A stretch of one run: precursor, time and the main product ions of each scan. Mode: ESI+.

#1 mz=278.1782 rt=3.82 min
Mz = [84.0533, 91.0276, 92.0312, 103.0289, 105.0447, 106.0487, 115.0300, 117.0459, 118.0495, 128.0387, 129.0470, 141.0482, 153.0495, 155.0650, 156.0685, 178.0591, 179.0667, 180.0706, 190.0599, 191.0679, 192.0735, 193.0829, 202.0606, 203.0687, 204.0759, 205.0842, 206.0879, 207.0991, 216.0767, 217.0854, 218.0931, 219.0965, 231.1013, 233.1176, 234.1210, 278.1777]
rel = [0.060, 0.465, 0.033, 0.053, 0.548, 0.038, 0.149, 0.635, 0.052, 0.036, 0.235, 0.095, 0.045, 0.362, 0.038, 0.303, 0.353, 0.039, 0.066, 1.000, 0.219, 0.148, 0.029, 0.343, 0.323, 0.504, 0.063, 0.038, 0.034, 0.127, 0.663, 0.084, 0.044, 0.599, 0.081, 0.262]

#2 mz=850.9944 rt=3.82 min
Mz = [70.0359, 86.0691, 169.1149, 183.1301, 197.1111, 211.1280, 231.1555, 232.1584, 310.2016, 324.2178, 338.1255, 339.1283, 409.2025, 410.2056, 437.1977, 438.2012, 441.3018, 442.3061, 461.2663, 517.8112, 522.2880, 550.2856, 551.2881, 607.3097, 608.3099, 615.8701, 616.3730, 616.8413, 630.8411, 631.3410, 679.3674, 711.3967, 730.9559, 731.4568, 735.9108, 736.4077]
rel = [0.107, 0.192, 0.564, 0.248, 0.103, 0.322, 0.576, 0.084, 0.061, 0.184, 0.383, 0.085, 0.508, 0.151, 1.000, 0.255, 0.467, 0.113, 0.065, 0.064, 0.081, 0.410, 0.130, 0.194, 0.069, 0.072, 0.060, 0.059, 0.112, 0.088, 0.086, 0.085, 0.079, 0.068, 0.079, 0.079]

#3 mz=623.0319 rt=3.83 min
Mz = [125.9680, 269.9245, 287.9375, 289.9328, 290.9166, 291.9278, 311.9382, 331.9446, 333.9410, 351.9507, 353.9482, 373.9576, 393.9644, 395.9607, 413.9713, 415.9660, 455.9836, 457.9790, 475.9898, 477.9857, 478.9829, 540.0042, 541.0074, 558.0148, 623.0317]
rel = [0.038, 0.045, 0.044, 0.064, 0.044, 0.039, 0.038, 0.133, 0.043, 0.093, 0.042, 0.047, 0.237, 0.047, 0.155, 0.128, 0.217, 0.060, 0.226, 0.390, 0.041, 1.000, 0.095, 0.337, 0.914]

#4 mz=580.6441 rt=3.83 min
Mz = [70.0361, 84.0168, 84.0534, 86.0695, 102.0304, 110.0472, 115.0622, 118.0633, 120.0560, 129.0802, 136.0535, 166.0658, 167.0614, 168.9995, 169.1141, 181.0791, 197.1104, 209.0762, 213.0700, 217.1173, 226.1392, 229.1383, 231.1525, 245.1136, 263.1266, 264.1280, 266.1494, 326.1638, 360.1839, 371.6788, 372.1836, 377.1846, 389.2137, 420.2111, 478.2337, 526.2438]
rel = [0.327, 0.141, 0.059, 0.178, 0.071, 0.188, 0.100, 0.069, 0.117, 0.247, 0.174, 0.105, 0.090, 0.056, 0.566, 0.081, 0.171, 0.091, 0.104, 0.076, 0.236, 0.081, 0.056, 0.059, 1.000, 0.187, 0.167, 0.183, 0.062, 0.060, 0.082, 0.058, 0.066, 0.062, 0.057, 0.105]

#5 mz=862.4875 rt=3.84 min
Mz = [70.0360, 86.0688, 120.0578, 136.0533, 155.0613, 169.1140, 171.0578, 183.1318, 189.0698, 197.1119, 211.1279, 226.1056, 227.0894, 231.1552, 263.1247, 338.1208, 381.2054, 409.2025, 410.2091, 437.1989, 438.2045, 441.3024, 454.1777, 508.2731, 550.2770, 614.8079, 713.8619, 812.4474, 812.9609, 858.4243, 858.9272, 859.4272, 859.9259, 860.4332, 860.9368, 862.4863]
rel = [0.047, 0.042, 0.037, 0.037, 0.041, 0.064, 0.043, 0.035, 0.051, 0.031, 0.039, 0.032, 0.036, 0.084, 0.050, 0.036, 0.033, 0.081, 0.038, 0.058, 0.035, 0.038, 0.028, 0.046, 0.031, 0.027, 0.031, 0.051, 0.031, 0.065, 0.296, 0.176, 0.077, 0.044, 0.051, 1.000]

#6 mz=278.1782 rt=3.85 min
Mz = [84.0531, 91.0276, 92.0306, 103.0284, 105.0448, 106.0478, 115.0302, 117.0459, 118.0489, 128.0392, 129.0472, 141.0482, 153.0490, 154.0560, 155.0648, 156.0682, 178.0594, 179.0667, 180.0704, 190.0598, 191.0678, 192.0739, 193.0823, 202.0607, 203.0686, 204.0760, 205.0843, 206.0882, 207.0996, 217.0854, 218.0931, 219.0966, 231.1017, 233.1172, 234.1214, 278.1774]
rel = [0.058, 0.488, 0.033, 0.050, 0.597, 0.040, 0.149, 0.656, 0.051, 0.030, 0.228, 0.101, 0.055, 0.035, 0.378, 0.052, 0.291, 0.358, 0.047, 0.068, 1.000, 0.244, 0.146, 0.032, 0.356, 0.316, 0.542, 0.058, 0.042, 0.121, 0.674, 0.097, 0.047, 0.643, 0.075, 0.250]

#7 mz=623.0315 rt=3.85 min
Mz = [269.9252, 287.9370, 289.9327, 290.9160, 329.9485, 331.9443, 333.9409, 351.9520, 353.9473, 393.9646, 413.9709, 415.9672, 455.9830, 457.9802, 475.9900, 477.9854, 540.0039, 541.0066, 558.0154, 623.0320]
rel = [0.045, 0.041, 0.072, 0.049, 0.046, 0.146, 0.040, 0.072, 0.043, 0.236, 0.143, 0.142, 0.197, 0.059, 0.223, 0.377, 1.000, 0.098, 0.331, 0.939]

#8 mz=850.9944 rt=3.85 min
Mz = [70.0357, 86.0689, 120.0580, 155.0605, 169.1145, 183.1320, 189.0681, 197.1108, 211.1288, 212.1308, 227.0884, 231.1558, 232.1601, 324.2196, 338.1267, 367.2254, 409.2029, 410.2051, 437.1977, 438.2005, 441.3028, 442.3053, 461.2651, 510.7958, 518.3140, 550.2856, 551.2849, 607.3069, 608.3106, 615.8702, 616.3655, 630.8397, 631.3377, 679.8633, 742.4509, 803.4362]
rel = [0.196, 0.202, 0.075, 0.074, 0.661, 0.262, 0.158, 0.118, 0.381, 0.080, 0.084, 0.684, 0.110, 0.200, 0.332, 0.094, 0.527, 0.133, 1.000, 0.274, 0.418, 0.158, 0.072, 0.078, 0.071, 0.355, 0.113, 0.146, 0.094, 0.074, 0.080, 0.103, 0.088, 0.089, 0.072, 0.067]

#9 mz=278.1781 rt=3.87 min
Mz = [84.0529, 91.0273, 103.0296, 105.0446, 106.0483, 115.0304, 117.0459, 118.0493, 128.0394, 129.0471, 141.0484, 153.0487, 154.0553, 155.0650, 156.0695, 165.0504, 178.0590, 179.0657, 180.0701, 190.0600, 191.0679, 192.0741, 193.0824, 203.0690, 204.0759, 205.0841, 206.0885, 207.1008, 216.0774, 217.0842, 218.0927, 219.0953, 231.1037, 233.1173, 234.1192, 278.1778]
rel = [0.093, 0.528, 0.076, 0.590, 0.062, 0.144, 0.693, 0.049, 0.036, 0.231, 0.098, 0.048, 0.040, 0.421, 0.058, 0.039, 0.315, 0.317, 0.052, 0.084, 1.000, 0.233, 0.185, 0.347, 0.359, 0.470, 0.065, 0.031, 0.031, 0.125, 0.688, 0.101, 0.033, 0.622, 0.071, 0.271]

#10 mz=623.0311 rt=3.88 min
Mz = [125.9682, 269.9248, 287.9368, 289.9323, 290.9150, 329.9480, 331.9432, 333.9401, 349.9552, 351.9518, 353.9473, 373.9568, 393.9638, 395.9594, 413.9709, 415.9669, 455.9832, 457.9782, 475.9896, 477.9853, 540.0035, 541.0063, 558.0146, 623.0314]
rel = [0.038, 0.040, 0.047, 0.066, 0.051, 0.037, 0.129, 0.040, 0.037, 0.094, 0.049, 0.042, 0.231, 0.039, 0.138, 0.140, 0.195, 0.066, 0.217, 0.377, 1.000, 0.081, 0.324, 0.876]

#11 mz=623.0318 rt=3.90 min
Mz = [125.9685, 267.9297, 269.9246, 274.9206, 287.9360, 289.9317, 290.9162, 291.9272, 311.9367, 329.9486, 331.9446, 333.9407, 349.9564, 351.9512, 353.9475, 373.9562, 391.9682, 393.9640, 395.9593, 413.9709, 415.9659, 455.9834, 457.9795, 475.9897, 477.9853, 478.9828, 540.0040, 541.0064, 558.0147, 623.0311]
rel = [0.044, 0.037, 0.049, 0.037, 0.042, 0.092, 0.054, 0.046, 0.047, 0.053, 0.141, 0.048, 0.041, 0.096, 0.061, 0.056, 0.037, 0.267, 0.046, 0.161, 0.140, 0.214, 0.072, 0.255, 0.412, 0.038, 1.000, 0.104, 0.334, 0.889]

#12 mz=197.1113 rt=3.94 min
Mz = [70.0363, 71.0398, 72.0504, 72.9077, 98.0334, 98.9494, 100.0508, 112.0002, 116.9606, 124.0889, 124.9936, 126.0569, 130.9791, 132.9362, 133.0502, 134.9749, 136.9952, 137.0512, 141.1170, 142.9332, 148.9918, 150.9481, 151.1011, 153.0451, 154.0544, 155.0590, 165.0140, 169.1145, 197.1100]
rel = [0.597, 0.060, 0.095, 0.065, 0.744, 0.296, 0.080, 0.074, 0.119, 0.430, 0.076, 0.062, 0.055, 0.167, 0.057, 0.078, 0.075, 0.080, 0.099, 0.092, 0.071, 0.112, 0.065, 0.215, 1.000, 0.070, 0.053, 0.296, 0.343]

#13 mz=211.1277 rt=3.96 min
Mz = [70.0352, 72.0154, 86.0687, 92.9937, 98.0341, 110.0341, 112.0039, 113.0513, 114.0677, 116.9883, 127.0638, 130.9765, 134.9993, 138.1059, 148.9959, 152.0478, 153.0435, 154.0537, 155.0613, 155.1334, 166.1037, 183.1315, 187.1053, 194.0995, 211.1273]
rel = [0.537, 0.215, 0.222, 0.088, 0.771, 0.212, 0.127, 0.053, 0.452, 0.069, 0.085, 0.053, 0.053, 0.872, 0.071, 0.057, 0.089, 1.000, 0.084, 0.108, 0.100, 0.347, 0.064, 0.148, 0.833]

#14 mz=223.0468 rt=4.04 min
Mz = [73.0174, 91.0294, 98.9471, 109.0510, 112.9681, 130.9767, 132.9922, 136.9846, 148.9921, 149.0255, 151.0034, 154.9996, 162.9474, 164.9672, 167.0087, 169.0163, 170.9951, 178.9459, 180.9613, 189.0028, 190.9833, 191.9844, 192.9802, 194.9793, 196.9571, 197.9570, 198.9730, 199.9724, 207.0158, 208.0160, 208.9953, 209.9962, 210.9950, 214.9711]
rel = [0.054, 0.016, 0.016, 0.014, 0.022, 0.030, 0.027, 0.027, 0.034, 0.016, 0.077, 0.031, 0.019, 0.029, 0.015, 0.091, 0.032, 0.022, 0.033, 0.026, 0.671, 0.087, 0.032, 0.025, 0.089, 0.014, 0.050, 0.014, 0.558, 0.060, 1.000, 0.130, 0.071, 0.066]

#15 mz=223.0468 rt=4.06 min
Mz = [73.0183, 98.9490, 116.9613, 130.9803, 132.9917, 148.9917, 151.0028, 155.0025, 162.9482, 164.9633, 169.0145, 170.9979, 171.9923, 189.0071, 190.9837, 191.9859, 192.9817, 194.9803, 196.9580, 198.9349, 198.9742, 207.0154, 208.0179, 208.9953, 209.9945, 210.9946, 214.9699]
rel = [0.075, 0.018, 0.027, 0.038, 0.024, 0.036, 0.055, 0.021, 0.035, 0.018, 0.126, 0.032, 0.019, 0.031, 0.552, 0.084, 0.080, 0.032, 0.090, 0.017, 0.017, 0.488, 0.075, 1.000, 0.065, 0.117, 0.053]

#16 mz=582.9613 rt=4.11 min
Mz = [70.0354, 84.0542, 86.0685, 102.0290, 110.0480, 120.0564, 127.0633, 129.0800, 130.9791, 136.0555, 137.0558, 166.0664, 169.1141, 170.1159, 171.0565, 181.0786, 197.1094, 209.0722, 217.1169, 223.0318, 226.1406, 229.1014, 248.1375, 254.1310, 263.1255, 264.1302, 266.1457, 274.1482, 326.1569, 360.1777, 377.1845, 385.6828, 389.2096, 395.2042, 558.0116, 580.2842]
rel = [0.263, 0.147, 0.151, 0.080, 0.177, 0.114, 0.108, 0.425, 0.112, 0.176, 0.089, 0.225, 0.326, 0.077, 0.084, 0.149, 0.119, 0.072, 0.100, 0.074, 0.173, 0.102, 0.066, 0.078, 1.000, 0.157, 0.211, 0.077, 0.141, 0.069, 0.095, 0.070, 0.076, 0.083, 0.179, 0.099]

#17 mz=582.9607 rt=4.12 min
Mz = [70.0365, 84.0546, 86.0697, 110.0467, 116.0455, 120.0574, 127.0662, 129.0809, 136.0537, 148.9923, 155.0606, 166.0659, 169.1155, 171.0581, 197.1114, 201.1084, 209.0745, 211.1276, 217.1147, 223.0327, 226.1417, 227.0882, 229.1016, 261.1082, 263.1259, 264.1298, 266.1466, 312.1459, 319.1343, 371.1986, 372.1786, 443.2569, 486.2371, 526.2482, 558.0148, 580.2903]
rel = [0.262, 0.058, 0.066, 0.274, 0.092, 0.135, 0.057, 0.154, 0.186, 0.087, 0.136, 0.079, 0.324, 0.061, 0.202, 0.066, 0.068, 0.080, 0.138, 0.073, 0.227, 0.078, 0.065, 0.087, 1.000, 0.133, 0.119, 0.066, 0.062, 0.086, 0.069, 0.059, 0.059, 0.151, 0.114, 0.064]

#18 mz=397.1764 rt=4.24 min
Mz = [84.0525, 98.9499, 112.9747, 120.0570, 130.9789, 156.9932, 167.0022, 228.9624, 232.1190, 311.1400, 397.1759]
rel = [0.055, 0.052, 0.041, 0.063, 0.087, 0.052, 0.085, 0.041, 0.042, 0.075, 1.000]

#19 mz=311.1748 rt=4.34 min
Mz = [111.0190, 111.0543, 112.0241, 125.0355, 130.9789, 137.0742, 139.0187, 141.0669, 148.9908, 153.0328, 181.0303, 181.1040, 191.0909, 192.0936, 209.1009, 210.1056, 211.1292, 237.0988, 309.1175]
rel = [0.117, 0.031, 0.031, 0.085, 0.046, 0.040, 0.024, 0.030, 0.046, 0.129, 0.036, 0.089, 0.121, 0.047, 1.000, 0.118, 0.026, 0.174, 0.039]

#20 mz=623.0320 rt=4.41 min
Mz = [125.9688, 247.9188, 269.9246, 274.9204, 287.9359, 289.9311, 290.9163, 291.9273, 309.9398, 311.9363, 329.9483, 331.9445, 333.9413, 349.9565, 351.9511, 353.9470, 373.9579, 393.9637, 395.9611, 411.9759, 413.9705, 415.9663, 455.9832, 457.9784, 475.9905, 477.9855, 478.9801, 540.0036, 541.0064, 558.0142, 559.0164, 623.0311]
rel = [0.043, 0.033, 0.058, 0.035, 0.046, 0.084, 0.067, 0.048, 0.036, 0.041, 0.052, 0.126, 0.043, 0.033, 0.094, 0.052, 0.050, 0.243, 0.044, 0.038, 0.154, 0.137, 0.206, 0.072, 0.243, 0.369, 0.034, 1.000, 0.079, 0.311, 0.039, 0.802]

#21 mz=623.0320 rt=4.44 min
Mz = [125.9681, 269.9241, 287.9359, 289.9315, 290.9164, 291.9277, 311.9376, 329.9497, 331.9441, 333.9402, 351.9514, 352.9382, 353.9470, 373.9570, 393.9636, 395.9604, 411.9774, 413.9713, 415.9664, 455.9829, 457.9793, 475.9899, 477.9853, 478.9826, 540.0036, 541.0068, 558.0148, 623.0319]
rel = [0.045, 0.058, 0.055, 0.091, 0.059, 0.042, 0.045, 0.046, 0.150, 0.044, 0.091, 0.037, 0.052, 0.048, 0.269, 0.052, 0.035, 0.153, 0.163, 0.232, 0.068, 0.246, 0.402, 0.038, 1.000, 0.096, 0.346, 0.838]

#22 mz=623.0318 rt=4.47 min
Mz = [125.9685, 269.9238, 287.9359, 289.9314, 290.9168, 291.9270, 311.9367, 329.9480, 331.9441, 333.9406, 351.9505, 352.9375, 353.9476, 373.9549, 393.9637, 395.9608, 413.9711, 415.9661, 455.9828, 457.9790, 475.9892, 477.9853, 478.9823, 540.0035, 541.0059, 558.0153, 559.0184, 623.0311]
rel = [0.039, 0.047, 0.046, 0.067, 0.055, 0.041, 0.035, 0.042, 0.136, 0.036, 0.094, 0.033, 0.050, 0.044, 0.250, 0.048, 0.155, 0.136, 0.215, 0.069, 0.217, 0.397, 0.038, 1.000, 0.091, 0.325, 0.034, 0.811]

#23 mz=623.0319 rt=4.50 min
Mz = [125.9686, 269.9237, 287.9358, 289.9316, 290.9166, 291.9276, 309.9408, 311.9373, 329.9492, 331.9446, 333.9401, 349.9560, 351.9505, 352.9368, 353.9477, 373.9561, 391.9673, 393.9637, 395.9597, 411.9756, 413.9702, 415.9668, 455.9827, 457.9792, 475.9909, 477.9849, 478.9848, 540.0038, 541.0057, 558.0150, 559.0181, 623.0319]
rel = [0.045, 0.051, 0.046, 0.081, 0.046, 0.049, 0.032, 0.040, 0.044, 0.145, 0.043, 0.033, 0.102, 0.037, 0.062, 0.048, 0.035, 0.252, 0.048, 0.034, 0.162, 0.145, 0.222, 0.068, 0.247, 0.388, 0.040, 1.000, 0.090, 0.321, 0.033, 0.783]

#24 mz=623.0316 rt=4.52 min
Mz = [125.9683, 245.9231, 269.9250, 274.9200, 287.9357, 289.9319, 290.9163, 291.9268, 309.9409, 311.9371, 329.9489, 331.9442, 333.9405, 349.9559, 351.9518, 352.9363, 353.9466, 373.9561, 393.9637, 395.9605, 413.9702, 415.9667, 455.9824, 457.9796, 475.9894, 477.9858, 540.0040, 541.0078, 558.0152, 559.0168, 623.0314]
rel = [0.051, 0.038, 0.053, 0.036, 0.058, 0.086, 0.050, 0.044, 0.034, 0.036, 0.053, 0.145, 0.051, 0.039, 0.099, 0.041, 0.054, 0.053, 0.257, 0.042, 0.174, 0.149, 0.212, 0.070, 0.252, 0.388, 1.000, 0.090, 0.334, 0.035, 0.791]

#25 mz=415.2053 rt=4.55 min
Mz = [91.0276, 105.0417, 107.0603, 108.0653, 117.0459, 119.0619, 120.0654, 129.0300, 130.9799, 133.0430, 135.0584, 136.0604]
rel = [0.033, 0.011, 0.108, 0.012, 0.019, 1.000, 0.139, 0.012, 0.011, 0.018, 0.124, 0.019]

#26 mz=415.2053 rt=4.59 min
Mz = [91.0282, 107.0612, 117.0450, 119.0616, 120.0658, 121.0732, 130.9768, 133.0423, 135.0591, 136.0535, 148.9934, 169.1161]
rel = [0.064, 0.112, 0.026, 1.000, 0.081, 0.018, 0.032, 0.025, 0.140, 0.020, 0.024, 0.018]

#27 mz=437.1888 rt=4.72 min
Mz = [84.0538, 110.0460, 120.0575, 129.0797, 136.0531, 150.9865, 155.0779, 181.1152, 226.1393, 240.1183, 245.1119, 263.1236, 303.1092, 378.2484, 437.1878]
rel = [0.038, 0.102, 0.053, 0.121, 0.072, 0.029, 0.032, 0.039, 0.050, 0.046, 0.034, 0.033, 0.045, 0.064, 1.000]

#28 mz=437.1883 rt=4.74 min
Mz = [84.0184, 110.0478, 115.0671, 120.0551, 130.9777, 197.1097, 205.0174, 211.1284, 223.0346, 263.1242, 266.1453, 303.1093, 437.1893]
rel = [0.055, 0.069, 0.074, 0.115, 0.061, 0.054, 0.058, 0.071, 0.061, 0.126, 0.072, 0.224, 1.000]

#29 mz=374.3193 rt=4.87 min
Mz = [129.0784, 130.9801, 148.9901, 167.0047, 223.0333, 254.9140, 255.2193, 256.2224, 315.1506, 333.1625, 374.3164]
rel = [0.034, 0.081, 0.118, 0.057, 0.061, 0.026, 1.000, 0.137, 0.028, 0.026, 0.051]

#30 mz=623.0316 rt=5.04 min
Mz = [125.9678, 269.9250, 287.9359, 289.9318, 290.9162, 291.9274, 311.9382, 329.9494, 331.9448, 333.9413, 349.9557, 351.9508, 353.9481, 373.9565, 393.9638, 395.9595, 411.9745, 413.9701, 415.9667, 455.9827, 457.9786, 475.9896, 477.9857, 478.9808, 540.0038, 541.0063, 558.0151, 623.0311]
rel = [0.037, 0.061, 0.047, 0.079, 0.058, 0.050, 0.040, 0.051, 0.160, 0.044, 0.044, 0.096, 0.053, 0.060, 0.243, 0.046, 0.035, 0.169, 0.142, 0.235, 0.074, 0.260, 0.423, 0.040, 1.000, 0.084, 0.361, 0.886]

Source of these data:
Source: Staphylococcus sp.
Instrument: impact HD
Preparation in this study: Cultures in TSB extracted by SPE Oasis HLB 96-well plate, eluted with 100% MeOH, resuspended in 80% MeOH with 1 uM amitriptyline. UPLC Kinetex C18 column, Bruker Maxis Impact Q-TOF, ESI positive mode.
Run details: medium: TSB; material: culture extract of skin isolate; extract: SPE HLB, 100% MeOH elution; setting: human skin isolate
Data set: Human Skin Microbiome Isolates
